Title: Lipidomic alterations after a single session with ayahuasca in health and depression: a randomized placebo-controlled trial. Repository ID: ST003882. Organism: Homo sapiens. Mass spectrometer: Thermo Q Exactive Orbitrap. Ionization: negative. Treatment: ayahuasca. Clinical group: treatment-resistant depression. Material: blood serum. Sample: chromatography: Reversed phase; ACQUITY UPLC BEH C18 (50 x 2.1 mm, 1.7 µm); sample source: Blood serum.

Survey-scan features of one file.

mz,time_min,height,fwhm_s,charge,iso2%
515.3223,12.30,2.4e5,10,-,-
228.0409,12.30,2.3e5,9,-,-
408.1511,12.30,2.1e5,5,-,-
170.9112,12.30,1.9e5,6,-,-
445.2078,12.30,1.9e5,4,-,-
509.3541,12.32,3.7e5,12,-,-
359.2439,12.32,2.5e5,12,-,-
561.2881,12.32,1.9e5,7,-,-
401.1816,12.33,4.1e5,59,-,-
302.9990,12.34,2.7e5,21,-,-
437.1950,12.34,2.6e5,8,-,-
282.9809,12.34,2.0e5,6,-,-
269.1761,12.35,4.2e5,56,-,-
171.0663,12.35,3.9e5,102,-,-
319.1398,12.35,3.2e5,61,-,-
531.3173,12.35,3.1e5,17,-,-
203.0298,12.35,2.8e5,9,-,-
343.1397,12.35,2.8e5,14,-,-
187.0612,12.35,2.5e5,17,-,-
320.1099,12.35,2.4e5,12,-,-
112.0768,12.35,2.3e5,10,-,-
489.2329,12.35,2.1e5,7,-,-
471.2222,12.35,1.9e5,4,-,-
447.2236,12.36,3.1e5,16,-,-
531.2818,12.36,2.8e5,19,-,-
483.1733,12.36,2.6e5,8,-,-
197.0819,12.36,2.5e5,18,-,-
425.2758,12.36,2.5e5,15,-,-
481.2216,12.36,2.1e5,6,-,-
335.1714,12.36,1.8e5,9,-,-
517.2640,12.38,2.2e5,6,-,-
353.3062,12.39,2.9e5,6,-,-
233.1030,12.39,2.7e5,32,-,-
355.1761,12.39,2.6e5,14,-,-
387.2754,12.39,2.6e5,9,-,-
591.5718,12.39,2.6e5,6,-,-
355.2491,12.39,2.3e5,5,-,-
341.3059,12.39,2.2e5,7,-,-
511.3305,12.39,2.2e5,14,-,-
514.3047,12.39,2.2e5,15,-,-
395.3530,12.39,2.0e5,14,-,-
466.4344,12.39,1.9e5,5,-,-
395.1474,12.39,1.9e5,5,-,-
485.3085,12.40,3.4e5,42,-,-
211.0976,12.40,3.0e5,9,-,-
445.2080,12.40,2.8e5,12,-,-
766.5387,12.40,2.4e5,9,-,-
501.3071,12.40,2.4e5,4,-,-
471.2594,12.40,2.2e5,9,-,-
229.1808,12.41,3.8e5,65,-,-
323.2208,12.41,3.8e5,80,-,-
408.1896,12.41,3.7e5,120,-,-
343.2124,12.41,3.7e5,55,-,-
213.0155,12.41,3.7e5,82,-,-
227.0537,12.41,3.0e5,52,-,-
397.1620,12.41,2.8e5,7,-,-
297.1345,12.41,2.6e5,16,-,-
314.1684,12.41,2.3e5,15,-,-
351.1577,12.41,2.3e5,13,-,-
266.1515,12.42,3.9e5,59,-,-
253.1434,12.42,3.1e5,27,-,-
247.1187,12.42,2.7e5,37,-,-
491.2490,12.42,2.6e5,6,-,-
234.9756,12.42,2.5e5,10,-,-
327.1449,12.44,3.8e5,104,-,-
206.9945,12.44,3.6e5,68,-,-
461.2758,12.44,3.1e5,31,-,-
594.3124,12.44,2.5e5,4,-,-
281.1744,12.44,2.5e5,17,-,-
397.2449,12.44,2.1e5,4,-,-
313.2020,12.44,1.7e5,3,-,-
255.1603,12.45,2.9e5,24,-,-
208.0156,12.45,2.7e5,40,-,-
381.1322,12.45,2.5e5,17,-,-
424.3879,12.45,2.5e5,27,-,-
207.0663,12.45,2.4e5,14,-,-
323.0903,12.45,2.0e5,6,-,-
287.0446,12.46,2.6e5,7,-,-
358.9618,12.46,2.5e5,8,-,-
186.0311,12.46,2.3e5,7,-,-
397.2238,12.46,2.0e5,13,-,-
195.1026,12.46,2.0e5,10,-,-
478.2290,12.47,3.1e5,6,-,-
377.2181,12.47,2.9e5,12,-,-
377.9666,12.47,2.5e5,5,-,-
341.1603,12.47,2.5e5,6,-,-
418.2152,12.47,2.4e5,9,-,-
296.0655,12.48,3.6e5,111,-,-
477.2337,12.48,2.6e5,7,-,-
216.9944,12.48,2.4e5,31,-,-
475.2907,12.48,2.2e5,12,-,-
385.2232,12.48,2.1e5,4,-,-
257.1760,12.50,3.0e5,29,-,-
424.1805,12.50,2.3e5,4,-,-
369.1914,12.50,2.0e5,15,-,-
341.2697,12.51,4.1e5,76,-,-
241.1809,12.51,4.0e5,80,-,-
194.9887,12.51,2.6e5,4,-,-
127.0764,12.52,3.8e5,101,-,-
327.2177,12.52,3.3e5,85,-,-
117.0558,12.52,2.6e5,15,-,-
287.9944,12.52,2.6e5,27,-,-
203.9826,12.52,2.2e5,20,-,-
469.1574,12.52,2.2e5,7,-,-
151.0764,12.52,2.0e5,4,-,-
501.3067,12.52,1.9e5,5,-,-
287.2228,12.52,1.9e5,6,-,-
201.1497,12.52,1.8e5,10,-,-
437.1949,12.53,3.2e5,40,-,-
110.9758,12.53,2.7e5,55,-,-
436.1823,12.53,1.8e5,6,-,-
323.0904,12.53,1.7e5,6,-,-
469.2210,12.53,1.6e5,6,-,-
317.1243,12.54,2.5e5,15,-,-
101.0608,12.54,2.2e5,6,-,-
525.2468,12.54,1.9e5,6,-,-
259.0824,12.54,1.9e5,4,-,-
153.0226,12.54,1.8e5,12,-,-
211.0975,12.56,2.6e5,10,-,-
517.3010,12.56,2.2e5,17,-,-
509.3531,12.57,3.1e5,4,-,-
253.1074,12.57,2.6e5,17,-,-
443.2285,12.57,2.6e5,21,-,-
277.1293,12.57,2.4e5,9,-,-
359.2440,12.57,2.3e5,20,-,-
261.1344,12.58,3.3e5,56,-,-
392.1562,12.58,2.9e5,51,-,-
315.2539,12.58,2.5e5,23,-,-
125.0432,12.58,2.5e5,4,-,-
431.1918,12.58,2.5e5,7,-,-
492.2081,12.58,1.9e5,6,-,-
166.0873,12.58,1.9e5,16,-,-
391.2340,12.58,1.7e5,8,-,-
397.3320,12.59,2.2e5,30,-,-
341.3060,12.59,2.2e5,10,-,-
353.2158,12.59,2.0e5,35,-,-
137.0608,12.59,2.0e5,10,-,-
299.2228,12.60,3.6e5,85,-,-
353.1734,12.60,3.1e5,47,-,-
203.0925,12.62,2.6e5,64,-,-
267.1237,12.62,2.2e5,6,-,-
469.1575,12.62,2.0e5,6,-,-
112.0768,12.62,1.7e5,4,-,-
475.1749,12.63,2.4e5,7,-,-
116.9209,12.64,2.9e5,75,-,-
245.1758,12.64,2.2e5,11,-,-
418.2150,12.64,2.1e5,7,-,-
473.2816,12.65,3.8e5,29,-,-
395.1837,12.65,3.6e5,50,-,-
509.3515,12.65,3.1e5,7,-,-
409.3321,12.65,2.9e5,19,-,-
457.2805,12.65,2.5e5,20,-,-
465.2262,12.65,2.4e5,4,-,-
447.2237,12.65,2.3e5,15,-,-
325.1652,12.65,2.1e5,5,-,-
552.2659,12.65,2.1e5,11,-,-
387.2390,12.65,1.7e5,5,-,-
343.2125,12.66,2.6e5,13,-,-
214.1086,12.66,2.2e5,30,-,-
355.1763,12.66,2.1e5,5,-,-
621.0007,12.66,1.6e5,4,-,-
508.2396,12.68,2.9e5,22,-,-
355.1528,12.68,2.5e5,55,-,-
343.1401,12.68,2.4e5,12,-,-
517.2650,12.68,2.1e5,5,-,-
451.3790,12.68,1.9e5,5,-,-
427.2341,12.68,1.8e5,6,-,-
670.5739,12.69,4.2e5,14,-,-
309.1736,12.69,3.6e5,32,-,-
492.2457,12.69,2.7e5,13,-,-
323.2205,12.69,2.6e5,6,-,-
409.4049,12.69,2.6e5,5,-,-
197.0819,12.69,2.5e5,11,-,-
537.4889,12.69,2.4e5,7,-,-
383.3167,12.69,2.4e5,5,-,-
397.2447,12.69,2.1e5,12,-,-
523.0207,12.70,2.2e5,9,-,-
231.1237,12.71,3.1e5,46,-,-
425.2759,12.71,2.7e5,19,-,-
496.2399,12.71,2.6e5,7,-,-
126.9050,12.71,2.6e5,22,-,-
159.1026,12.71,2.5e5,27,-,-
438.1981,12.71,2.1e5,40,-,-
531.2815,12.71,1.9e5,4,-,-
396.1463,12.72,4.0e5,64,-,-
467.3134,12.72,3.6e5,9,-,-
397.1618,12.72,3.0e5,39,-,-
469.2207,12.72,2.7e5,7,-,-
425.1948,12.72,2.1e5,30,-,-
347.2076,12.72,2.1e5,20,-,-
491.2483,12.72,2.0e5,7,-,-
495.4419,12.74,2.7e5,5,-,-
360.0168,12.74,2.5e5,43,-,-
431.2652,12.74,2.3e5,9,-,-
353.3061,12.74,2.0e5,17,-,-
207.0662,12.74,2.0e5,7,-,-
355.2125,12.74,1.7e5,4,-,-
321.1555,12.75,3.4e5,35,-,-
311.1267,12.75,3.2e5,22,-,-
369.1683,12.75,2.7e5,7,-,-
299.1134,12.76,2.6e5,8,-,-
445.2076,12.76,2.1e5,15,-,-
156.9809,12.76,2.0e5,9,-,-
418.2154,12.76,2.0e5,4,-,-
141.0921,12.76,1.8e5,7,-,-
436.1823,12.77,3.3e5,30,-,-
422.2045,12.77,2.4e5,8,-,-
267.1238,12.77,2.3e5,14,-,-
478.2292,12.79,3.0e5,34,-,-
536.2713,12.79,3.0e5,40,-,-
234.9757,12.79,2.5e5,14,-,-
433.2441,12.79,2.2e5,15,-,-
465.2261,12.79,2.1e5,5,-,-
195.1026,12.79,1.9e5,9,-,-
415.2701,12.79,1.7e5,9,-,-
424.1797,12.80,3.4e5,22,-,-
325.1422,12.81,3.3e5,55,-,-
197.1184,12.81,2.6e5,5,-,-
320.1099,12.81,2.4e5,22,-,-
253.1438,12.81,2.4e5,17,-,-
137.0608,12.81,2.2e5,14,-,-
452.2138,12.82,2.5e5,15,-,-
255.1604,12.82,2.4e5,21,-,-
381.2045,12.82,2.2e5,19,-,-
201.1497,12.82,1.7e5,7,-,-
343.0369,12.83,2.7e5,27,-,-
131.0713,12.83,2.5e5,32,-,-
380.1568,12.83,2.3e5,40,-,-
453.2262,12.85,2.8e5,22,-,-
509.2522,12.85,2.7e5,28,-,-
323.2209,12.85,2.6e5,6,-,-
525.2470,12.85,2.5e5,7,-,-
166.0873,12.85,2.2e5,5,-,-
112.0768,12.85,2.1e5,8,-,-
531.2819,12.85,1.9e5,6,-,-
425.3634,12.85,1.5e5,7,-,-
328.1683,12.86,2.8e5,22,-,-
253.0848,12.86,2.1e5,19,-,-
211.0976,12.86,2.0e5,11,-,-
215.0098,12.86,1.9e5,7,-,-
480.2451,12.86,1.7e5,11,-,-
261.1344,12.87,2.2e5,9,-,-
459.2233,12.87,1.9e5,6,-,-
363.1578,12.87,1.9e5,7,-,-
286.0030,12.88,2.6e5,10,-,-
351.1579,12.88,2.4e5,37,-,-
408.1509,12.88,2.0e5,14,-,-
335.1266,12.89,3.4e5,21,-,-
363.1216,12.89,2.2e5,25,-,-
101.0608,12.89,2.0e5,6,-,-
357.2282,12.91,2.4e5,29,-,-
377.1730,12.91,1.9e5,12,-,-
469.2205,12.92,2.4e5,11,-,-
135.0452,12.92,2.0e5,8,-,-
469.1573,12.92,1.7e5,10,-,-
232.9119,12.93,2.8e5,13,-,-
455.2051,12.93,2.4e5,12,-,-
335.2358,12.93,2.2e5,11,-,-
264.1604,12.93,2.2e5,7,-,-
337.1060,12.93,2.1e5,19,-,-
357.1557,12.93,1.9e5,9,-,-
202.0294,12.94,4.0e5,6,-,-
108.9965,12.94,3.6e5,32,-,-
279.1005,12.94,3.4e5,36,-,-
339.1579,12.94,3.3e5,40,-,-
155.9111,12.94,2.8e5,16,-,-
395.1476,12.94,2.4e5,17,-,-
407.1477,12.94,2.2e5,15,-,-
144.1111,12.94,1.8e5,6,-,-
201.1496,12.94,1.6e5,10,-,-
321.1110,12.95,3.0e5,41,-,-
397.1996,12.95,2.9e5,9,-,-
381.1321,12.95,2.4e5,25,-,-
415.1739,12.95,2.2e5,6,-,-
339.1215,12.95,2.0e5,18,-,-
567.2940,12.95,1.9e5,8,-,-
277.9360,12.95,1.9e5,4,-,-
243.1964,12.95,1.7e5,19,-,-
487.2907,12.95,1.6e5,6,-,-
247.1186,12.96,2.5e5,5,-,-
439.2102,12.96,2.3e5,16,-,-
283.2279,12.96,1.8e5,6,-,-
173.8856,12.98,4.2e5,16,-,-
467.2055,12.98,4.0e5,42,-,-
295.0953,12.98,3.6e5,66,-,-
389.2908,12.98,2.4e5,9,-,-
332.9205,12.98,2.3e5,8,-,-
435.2152,12.98,2.2e5,7,-,-
517.3012,12.98,2.1e5,9,-,-
255.1603,12.98,1.7e5,3,-,-
307.0955,12.99,4.2e5,32,-,-
367.1526,12.99,4.1e5,37,-,-
337.1422,12.99,3.5e5,38,-,-
157.9081,12.99,2.7e5,11,-,-
297.1109,12.99,2.3e5,11,-,-
486.3092,12.99,2.2e5,6,-,-
395.1657,12.99,2.2e5,19,-,-
391.1529,12.99,1.9e5,11,-,-
411.2155,12.99,1.8e5,9,-,-
343.2487,12.99,1.6e5,4,-,-
150.0018,12.99,1.6e5,5,-,-
651.2460,12.99,1.6e5,6,-,-
183.9308,13.00,3.6e5,16,-,-
200.9046,13.00,2.9e5,17,-,-
179.9555,13.00,2.5e5,16,-,-
271.1552,13.00,2.4e5,27,-,-
325.1058,13.00,2.4e5,23,-,-
495.4417,13.00,2.0e5,15,-,-
165.0669,13.00,1.7e5,10,-,-
203.9827,13.00,1.6e5,12,-,-
293.0800,13.01,3.0e5,47,-,-
465.2259,13.01,2.2e5,19,-,-
211.0975,13.01,2.0e5,6,-,-
233.1030,13.01,1.8e5,11,-,-
423.1792,13.02,3.9e5,8,-,-
349.1421,13.02,3.7e5,35,-,-
309.1111,13.02,3.6e5,105,-,-
259.0823,13.02,3.0e5,24,-,-
146.8667,13.02,2.8e5,13,-,-
182.9499,13.02,2.6e5,22,-,-
229.1807,13.02,2.2e5,18,-,-
131.0713,13.02,2.2e5,14,-,-
334.9702,13.02,1.9e5,16,-,-
341.1370,13.04,3.8e5,42,-,-
381.1685,13.04,3.1e5,83,-,-
516.3016,13.04,3.0e5,9,-,-
134.8946,13.04,3.0e5,9,-,-
751.5677,13.04,2.7e5,5,-,-
411.1616,13.04,2.6e5,6,-,-
561.2874,13.04,2.3e5,16,-,-
286.9689,13.04,2.2e5,13,-,-
325.2008,13.04,2.0e5,11,-,-
165.0556,13.04,2.0e5,6,-,-
177.9056,13.04,1.9e5,8,-,-
149.0607,13.04,1.9e5,5,-,-
378.1407,13.04,1.6e5,6,-,-
323.1265,13.05,2.7e5,57,-,-
455.2419,13.05,2.0e5,11,-,-
182.9884,13.05,1.7e5,9,-,-
144.8696,13.06,3.0e5,11,-,-
117.0557,13.06,2.5e5,14,-,-
381.2046,13.06,2.2e5,14,-,-
313.2748,13.06,1.6e5,3,-,-
243.0873,13.07,3.2e5,78,-,-
465.1897,13.07,2.0e5,8,-,-
204.9937,13.08,3.9e5,24,-,-
593.2767,13.08,3.8e5,23,-,-
281.1748,13.08,1.8e5,4,-,-
197.9301,13.10,3.9e5,29,-,-
491.2452,13.10,3.1e5,21,-,-
433.2441,13.10,2.0e5,14,-,-
495.2372,13.10,1.9e5,4,-,-
321.1556,13.10,1.9e5,5,-,-
141.0109,13.11,3.1e5,56,-,-
367.2614,13.11,2.4e5,17,-,-
255.1603,13.11,2.0e5,6,-,-
214.1085,13.11,1.9e5,9,-,-
197.1183,13.11,1.4e5,4,-,-
473.2387,13.12,2.4e5,11,-,-
509.3531,13.12,2.0e5,7,-,-
145.0869,13.13,2.2e5,12,-,-
517.3009,13.13,2.0e5,9,-,-
247.1186,13.13,1.9e5,13,-,-
311.2953,13.13,1.8e5,5,-,-
778.5871,13.14,4.1e5,13,-,-
380.0326,13.14,3.9e5,24,-,-
479.3228,13.14,3.7e5,9,-,-
425.0532,13.14,3.5e5,20,-,-
592.2809,13.14,3.4e5,14,-,-
175.0011,13.14,2.3e5,9,-,-
375.2388,13.14,2.2e5,18,-,-
327.2177,13.14,2.2e5,7,-,-
371.2439,13.14,2.1e5,5,-,-
283.1186,13.14,2.0e5,11,-,-
309.2050,13.14,1.9e5,13,-,-
397.1996,13.14,1.9e5,10,-,-
489.2478,13.15,3.8e5,13,-,-
323.0211,13.15,2.9e5,26,-,-
255.0876,13.15,2.8e5,49,-,-
343.1396,13.15,2.3e5,11,-,-
531.2825,13.15,2.3e5,16,-,-
445.2573,13.15,2.3e5,7,-,-
156.9809,13.15,2.0e5,10,-,-
277.9363,13.17,3.2e5,18,-,-
125.0431,13.17,3.1e5,22,-,-
536.2709,13.17,2.7e5,8,-,-
140.9721,13.17,2.2e5,9,-,-
486.3089,13.17,1.8e5,6,-,-
354.0136,13.18,3.5e5,21,-,-
159.1026,13.18,2.0e5,17,-,-
287.0445,13.19,4.0e5,38,-,-
253.1079,13.19,2.5e5,8,-,-
457.2444,13.19,2.3e5,10,-,-
475.2548,13.19,2.1e5,10,-,-
229.0714,13.19,1.9e5,7,-,-
198.1135,13.19,1.9e5,4,-,-
561.3267,13.19,1.9e5,4,-,-
340.9343,13.20,2.3e5,7,-,-
669.2954,13.20,2.2e5,9,-,-
317.1242,13.20,2.2e5,23,-,-
